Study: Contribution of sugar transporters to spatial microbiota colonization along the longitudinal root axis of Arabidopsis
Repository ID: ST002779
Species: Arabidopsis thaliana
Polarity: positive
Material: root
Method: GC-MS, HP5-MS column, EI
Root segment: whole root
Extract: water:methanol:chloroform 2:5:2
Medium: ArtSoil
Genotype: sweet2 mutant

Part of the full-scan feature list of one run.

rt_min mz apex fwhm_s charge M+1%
12.92 307.1 1.7e3 2 - -
12.92 272.0 1.6e3 2 - -
12.92 275.1 7.6e3 2 1 26
12.92 171.0 1.8e3 3 - -
12.95 81.0 2.3e3 3 - -
12.96 231.1 4.9e3 2 - -
12.96 98.0 3.7e3 2 - -
12.96 96.0 2.7e3 3 - -
12.96 95.0 2.2e3 2 - -
12.96 123.1 3.7e3 2 - -
12.96 180.1 3.4e3 2 - -
12.96 111.0 2.6e3 2 - -
12.96 151.1 2.5e3 3 - -
12.96 109.0 2.1e3 3 - -
12.96 138.0 2.1e3 2 - -
12.96 125.1 1.7e3 2 - -
12.96 165.1 1.6e3 2 - -
12.96 160.1 8.0e3 2 - -
12.96 99.1 5.4e3 2 - -
12.96 189.0 5.2e3 2 - -
12.96 321.1 3.9e3 2 - -
12.96 83.1 3.9e3 3 - -
12.96 137.1 3.7e3 2 - -
12.96 179.2 3.4e3 2 - -
12.96 82.0 2.7e3 2 - -
12.96 161.0 2.1e3 2 - -
12.96 124.0 2.0e3 2 - -
12.96 322.0 1.5e3 2 - -
12.97 84.1 8.7e3 2 - -
12.97 156.1 6.3e3 2 - -
12.97 66.9 2.9e3 19 - -
12.97 230.1 2.8e3 2 - -
12.97 362.2 2.3e3 2 1 40
12.97 305.0 1.6e3 3 - -
12.97 233.0 1.5e3 3 - -
12.97 232.1 2.6e3 3 - -
12.98 245.1 3.9e3 2 1 25
12.99 257.0 2.0e3 4 - -
12.99 360.1 1.5e3 1 - -
12.99 345.1 5.8e3 1 1 38
12.99 255.0 4.3e3 2 - -
12.99 256.0 1.8e3 1 - -
12.99 259.0 1.6e3 3 - -
13.00 319.1 2.3e3 3 - -
13.00 307.1 2.3e3 2 - -
13.02 267.0 3.2e3 2 1 29
13.02 113.1 9.8e3 2 - -
13.02 114.1 8.4e3 2 - -
13.02 86.0 4.9e3 2 - -
13.02 98.0 3.1e3 2 - -
13.02 112.0 1.7e3 3 - -
13.02 224.0 1.6e3 2 1 24
13.02 236.0 1.5e3 2 1 24
13.02 84.0 3.6e3 2 - -
13.02 138.9 1.9e3 2 - -
13.03 272.0 1.8e3 2 - -
13.03 116.0 3.3e3 2 - -
13.03 245.0 2.9e3 2 - -
13.04 103.0 1.3e4 2 - -
13.04 133.0 1.2e4 2 - -
13.04 117.0 8.1e3 2 - -
13.04 143.0 7.7e3 2 1 17
13.04 243.1 7.5e3 2 - -
13.04 161.0 5.3e3 1 1 16
13.04 101.0 5.2e3 3 - -
13.04 171.0 4.4e3 2 - -
13.04 190.1 4.2e3 2 - -
13.04 155.1 4.2e3 2 - -
13.04 142.1 3.5e3 2 - -
13.04 317.1 3.2e3 2 1 30
13.04 231.1 2.4e3 1 1 25
13.04 261.1 2.1e3 2 - -
13.04 273.0 2.1e3 2 1 30
13.04 169.0 2.0e3 2 - -
13.04 183.0 2.0e3 2 - -
13.04 332.1 1.7e3 2 - -
13.04 159.0 1.7e3 2 - -
13.04 81.0 3.0e3 2 - -
13.04 157.0 2.9e3 5 - -
13.04 244.1 2.5e3 2 - -
13.04 177.0 2.1e3 2 - -
13.04 203.1 2.0e3 2 - -
13.04 305.1 1.6e3 1 - -
13.04 260.1 5.5e3 2 - -
13.05 70.0 4.4e3 4 - -
13.06 242.2 9.8e3 2 - -
13.07 281.0 2.2e3 2 - -
13.07 295.0 3.1e3 2 1 33
13.07 222.0 2.3e3 2 - -
13.08 221.1 7.1e3 2 - -
13.09 217.1 6.2e3 2 - -
13.09 173.0 1.6e3 2 - -
13.14 197.1 3.5e3 6 1 24
13.18 416.1 1.6e3 2 1 45
13.19 160.0 1.6e3 2 - -
13.20 430.2 1.6e3 1 - -
13.22 299.0 3.1e3 2 1 25
13.25 66.9 2.5e3 7 - -
13.25 304.1 8.3e3 2 - -
13.25 202.1 5.3e3 2 - -
13.25 83.0 2.1e3 3 - -
13.25 257.1 1.9e3 2 - -
13.25 81.0 1.9e3 3 - -
13.25 211.1 9.5e3 1 - -
13.25 139.0 9.5e3 2 - -
13.25 72.1 8.7e3 3 - -
13.25 329.1 8.1e3 1 - -
13.25 113.0 7.7e3 2 - -
13.25 230.1 7.1e3 2 - -
13.25 245.1 7.0e3 2 - -
13.25 115.0 6.4e3 3 - -
13.25 132.0 6.4e3 2 - -
13.25 419.2 6.4e3 1 1 37
13.25 291.1 6.1e3 2 - -
13.25 306.1 5.8e3 2 - -
13.25 244.1 5.8e3 2 - -
13.25 422.2 5.3e3 2 1 39
13.25 158.1 5.2e3 2 - -
13.25 114.0 5.0e3 2 - -
13.25 214.1 4.3e3 1 - -
13.25 255.1 3.7e3 2 - -
13.25 260.1 3.6e3 2 - -
13.25 330.1 3.4e3 2 - -
13.25 112.0 3.2e3 2 - -
13.25 231.1 3.1e3 2 - -
13.25 201.0 3.0e3 2 - -
13.25 140.0 3.0e3 2 - -
13.25 246.1 2.9e3 2 - -
13.25 84.0 2.8e3 3 - -
13.25 159.0 2.8e3 2 - -
13.25 331.1 2.7e3 2 - -
13.25 215.1 2.6e3 2 - -
13.25 163.0 2.4e3 2 - -
13.25 177.0 2.4e3 2 - -
13.25 292.1 2.3e3 2 - -
13.25 173.0 2.2e3 3 - -
13.25 222.0 2.0e3 2 - -
13.25 141.0 1.7e3 3 - -
13.25 213.0 1.7e3 2 - -
13.26 344.2 1.2e4 1 - -
13.26 345.2 9.4e3 2 - -
13.26 221.1 7.0e3 2 - -
13.26 301.1 6.6e3 2 1 32
13.26 333.1 5.7e3 2 - -
13.26 200.0 5.7e3 2 - -
13.26 305.1 5.4e3 2 - -
13.26 175.0 4.9e3 3 - -
13.26 143.0 4.5e3 3 - -
13.26 346.2 4.1e3 2 - -
13.26 145.0 3.8e3 2 - -
13.26 434.2 3.8e3 1 1 42
13.26 87.0 3.8e3 3 - -
13.26 161.0 3.6e3 2 - -
13.26 288.1 3.2e3 1 - -
13.26 347.1 3.0e3 2 - -
13.26 212.0 2.8e3 2 - -
13.26 144.0 2.5e3 3 - -
13.26 170.0 2.3e3 3 - -
13.26 395.1 2.2e3 2 1 34
13.26 151.0 1.9e3 3 - -
13.26 271.1 1.8e3 2 - -
13.26 226.1 1.6e3 2 - -
13.26 100.0 1.0e4 3 - -
13.26 116.0 1.0e4 3 - -
13.26 172.0 7.3e3 2 - -
13.26 119.0 3.8e3 2 - -
13.26 334.1 2.5e3 2 1 32
13.26 76.0 1.2e4 3 - -
13.26 89.0 9.1e3 3 - -
13.26 118.0 7.9e3 3 - -
13.26 185.1 4.9e3 2 - -
13.26 142.0 4.4e3 2 - -
13.26 90.0 2.6e3 3 - -
13.27 153.0 5.1e3 2 - -
13.27 160.0 4.7e3 3 - -
13.27 91.0 4.4e3 2 - -
13.27 63.0 3.7e3 2 - -
13.27 99.0 2.8e3 4 - -
13.27 62.0 2.1e3 2 - -
13.27 102.0 1.4e4 2 - -
13.27 154.0 1.1e4 2 - -
13.27 88.0 3.0e3 3 - -
13.27 93.0 4.1e3 3 - -
13.27 64.0 2.4e3 2 - -
13.28 174.1 6.9e3 2 - -
13.30 257.1 2.3e3 2 - -
13.34 217.1 5.8e3 2 - -
13.37 67.0 2.0e3 1 - -
13.37 271.2 1.7e3 2 - -
13.38 295.0 2.6e3 2 - -
13.39 305.1 3.7e3 2 - -
13.40 306.1 1.7e3 2 - -
13.41 394.2 3.8e3 2 1 32
13.41 232.0 1.5e3 2 - -
13.41 205.1 1.1e4 2 1 21
13.41 189.0 2.5e3 3 - -
13.41 66.9 2.1e3 3 - -
13.42 217.1 1.0e4 2 1 23
13.42 333.1 2.6e3 2 - -
13.42 319.1 2.1e3 2 - -
13.42 116.0 1.0e4 2 - -
13.42 161.1 4.6e3 2 - -
13.42 235.1 1.6e3 1 - -
13.43 88.0 2.3e3 2 - -
13.43 104.0 4.7e3 2 - -
13.44 243.1 1.7e3 2 - -
13.48 173.0 3.9e3 3 - -
13.48 259.1 1.2e4 2 1 27
13.48 349.2 1.0e4 2 1 33
13.49 231.1 7.6e3 2 - -
13.49 187.0 2.5e3 3 - -
13.51 186.1 5.5e3 2 - -
13.51 171.0 1.4e4 2 1 22
13.52 393.1 4.8e3 2 - -
13.52 305.1 4.7e3 2 - -
13.52 277.1 3.2e3 2 - -
13.52 319.1 1.3e4 2 1 32
13.52 307.1 1.2e4 2 1 33
13.52 190.0 2.5e3 5 - -
13.52 117.0 1.2e4 5 - -
13.52 189.0 9.9e3 2 - -
13.52 306.1 3.9e3 2 - -
13.52 511.2 2.9e3 2 1 53
13.52 322.1 2.6e3 2 1 32
13.52 421.2 2.0e3 2 1 44
13.52 379.1 1.8e3 2 - -
13.52 222.0 1.5e3 5 - -
13.52 266.0 2.2e3 2 - -
13.53 241.0 3.4e3 2 - -
13.53 225.0 3.2e3 2 - -
13.53 314.1 3.0e3 2 - -
13.53 195.0 1.6e3 2 - -
13.53 445.2 1.1e4 1 1 40
13.53 101.0 1.1e4 4 - -
13.53 370.1 1.0e4 2 1 29
13.53 211.0 8.0e3 3 - -
13.53 387.1 6.4e3 2 1 41
13.53 256.0 5.7e3 2 - -
13.53 341.1 4.8e3 2 - -
13.53 328.1 4.2e3 2 - -
13.53 285.0 3.0e3 2 1 26
13.53 192.9 2.5e3 2 1 21
13.53 389.1 2.5e3 2 1 31
13.53 342.0 1.9e3 3 - -
13.53 298.1 1.7e3 2 - -
13.53 283.0 1.6e3 2 1 28
13.53 373.1 4.0e3 2 1 34
13.55 214.0 2.7e3 2 - -
13.55 240.0 1.8e3 2 - -
13.55 136.0 1.5e3 3 - -
13.56 115.0 1.4e4 2 - -
13.56 132.0 1.3e4 2 - -
13.56 188.1 1.3e4 2 - -
13.56 72.1 1.0e4 3 - -
13.56 146.1 9.9e3 2 - -
13.56 228.1 8.3e3 2 - -
13.56 344.2 7.8e3 2 - -
13.56 272.1 7.1e3 2 - -
13.56 173.1 6.8e3 2 - -
13.56 140.0 6.7e3 2 - -
13.56 84.1 5.9e3 2 - -
13.56 144.0 5.0e3 2 - -
13.56 61.0 4.2e3 3 - -
13.56 98.0 3.4e3 2 - -
13.56 174.0 3.2e3 2 - -
13.56 183.0 2.8e3 2 - -
13.56 167.0 2.8e3 2 - -
13.56 153.0 2.4e3 2 - -
13.56 212.0 2.2e3 3 - -
13.56 151.0 2.1e3 5 - -
13.56 162.0 1.8e3 2 - -
13.56 111.0 1.5e3 4 - -
13.56 216.1 1.0e4 2 - -
13.56 244.1 9.0e3 2 - -
13.56 83.1 7.3e3 2 - -
13.56 258.1 6.7e3 2 - -
13.56 113.0 6.5e3 4 - -
13.56 291.1 6.2e3 2 - -
13.56 172.0 5.4e3 2 - -
13.56 112.0 5.1e3 2 - -
13.56 102.0 4.6e3 4 - -
13.56 118.0 4.0e3 3 - -
13.56 86.0 4.0e3 3 - -
13.56 202.1 3.4e3 2 - -
13.56 213.0 3.0e3 2 - -
13.56 90.0 2.6e3 2 - -
13.56 200.0 2.6e3 2 - -
13.56 160.0 2.2e3 2 - -
13.56 329.1 2.1e3 3 - -
13.56 137.0 1.9e3 2 - -
13.56 239.0 1.7e3 2 - -
13.56 96.0 1.7e3 39 - -
13.56 231.1 6.7e3 2 - -
13.56 221.0 6.4e3 2 - -
13.56 150.0 5.2e3 4 - -
13.56 91.0 4.4e3 2 - -
13.56 135.0 3.3e3 6 - -
13.56 141.0 2.6e3 3 - -
13.56 175.0 2.5e3 8 - -
13.56 223.0 2.1e3 2 1 20
13.56 170.0 1.7e3 3 - -
13.57 99.0 2.7e3 4 - -
13.57 66.9 2.4e3 9 - -
13.57 185.0 1.9e3 3 - -
13.57 105.0 5.7e3 3 - -
13.57 331.1 4.0e3 2 1 36
13.57 119.0 3.8e3 4 - -
13.57 163.0 3.1e3 3 - -
13.57 255.1 2.8e3 2 - -
13.57 317.1 2.6e3 2 - -
13.57 346.1 2.0e3 3 - -
13.57 81.0 2.0e3 2 - -
13.57 169.0 6.2e3 2 - -
13.57 143.0 5.9e3 2 - -
13.57 345.2 4.5e3 2 - -
13.57 215.0 2.4e3 2 - -
13.57 177.0 2.2e3 2 - -
13.57 435.1 1.8e3 1 1 29
13.58 318.1 3.2e3 2 - -
13.58 271.1 2.1e3 2 - -
13.58 252.9 2.3e3 3 - -
13.62 277.0 1.8e3 2 - -
13.62 333.1 3.3e3 2 1 29
13.64 204.1 8.2e3 2 - -
13.65 99.0 3.0e3 3 - -
13.66 85.1 5.7e3 3 - -
13.66 71.1 7.7e3 2 - -
13.68 201.1 4.4e3 2 1 25
13.68 317.1 5.2e3 2 1 31
13.68 152.0 2.5e3 3 - -
13.68 251.0 1.8e3 2 - -
13.69 295.1 1.1e4 1 1 27
13.69 221.0 3.6e3 2 1 25
13.69 220.0 1.9e3 3 - -
13.69 247.1 6.0e3 2 1 23
13.69 188.1 3.8e3 2 - -
13.70 257.1 3.7e3 3 - -
13.74 174.0 1.8e3 2 - -
13.74 333.1 4.4e3 2 1 28
13.74 189.0 4.4e3 3 - -
13.74 277.1 3.7e3 2 - -
13.75 307.1 5.1e3 2 1 30
13.75 305.1 4.8e3 2 - -
13.75 204.1 4.0e3 2 - -
13.75 276.1 2.7e3 2 - -
13.75 306.1 2.2e3 2 - -
13.75 331.1 1.8e3 2 - -
13.75 205.1 5.6e3 2 - -
13.75 206.0 1.6e3 2 - -
13.82 93.0 3.3e3 3 - -
13.82 65.0 2.1e3 3 - -
13.82 214.1 1.1e4 2 1 20
13.82 94.0 2.1e3 3 - -
13.82 120.0 8.8e3 2 - -
13.82 91.0 4.0e3 3 - -
13.83 121.0 8.4e3 2 - -
13.83 66.9 2.0e3 2 - -
13.83 307.1 1.6e3 2 - -
13.84 228.1 2.5e3 2 - -
13.84 216.0 1.7e3 2 - -
13.84 128.1 1.2e4 2 - -
13.84 172.1 5.0e3 2 - -
13.84 129.0 4.7e3 2 - -
13.84 82.0 2.3e3 2 - -
13.84 346.1 2.0e3 2 - -
13.84 68.0 1.8e3 3 - -
13.84 244.1 1.2e4 2 1 27
13.84 218.1 4.2e3 2 - -
13.84 186.0 2.6e3 2 - -
13.84 154.0 1.9e3 2 - -
13.84 451.2 1.8e3 2 - -
13.84 272.0 1.7e3 2 - -
13.84 200.0 1.6e3 2 - -
13.85 258.1 7.0e3 2 1 29
13.85 156.0 2.9e3 2 - -
13.85 219.1 2.8e3 2 1 26
13.85 302.1 4.9e3 3 1 33
13.85 392.2 7.1e3 3 1 32
13.85 276.1 2.6e3 4 - -
13.86 204.1 1.3e4 2 - -
13.87 205.0 3.9e3 3 - -
13.87 206.0 1.7e3 3 - -
13.88 401.0 4.6e3 2 1 41
13.88 282.0 2.5e3 3 - -
13.88 295.0 2.4e3 2 1 33
13.88 283.0 1.8e3 2 1 26
13.89 355.1 1.3e4 2 - -
13.89 341.0 1.0e4 2 1 34
13.89 207.0 8.1e3 3 1 25
13.89 356.1 5.8e3 2 - -
13.89 357.1 3.8e3 4 1 31
13.89 266.9 2.3e3 3 - -
13.89 324.9 2.1e3 2 1 33
13.89 403.0 1.8e3 2 1 31
13.89 281.0 7.4e3 2 - -
13.89 475.0 2.1e3 2 1 47
13.89 459.0 1.6e3 3 - -
13.92 299.0 3.4e3 2 - -
13.92 305.1 3.0e3 2 1 35
13.92 66.8 2.2e3 3 - -
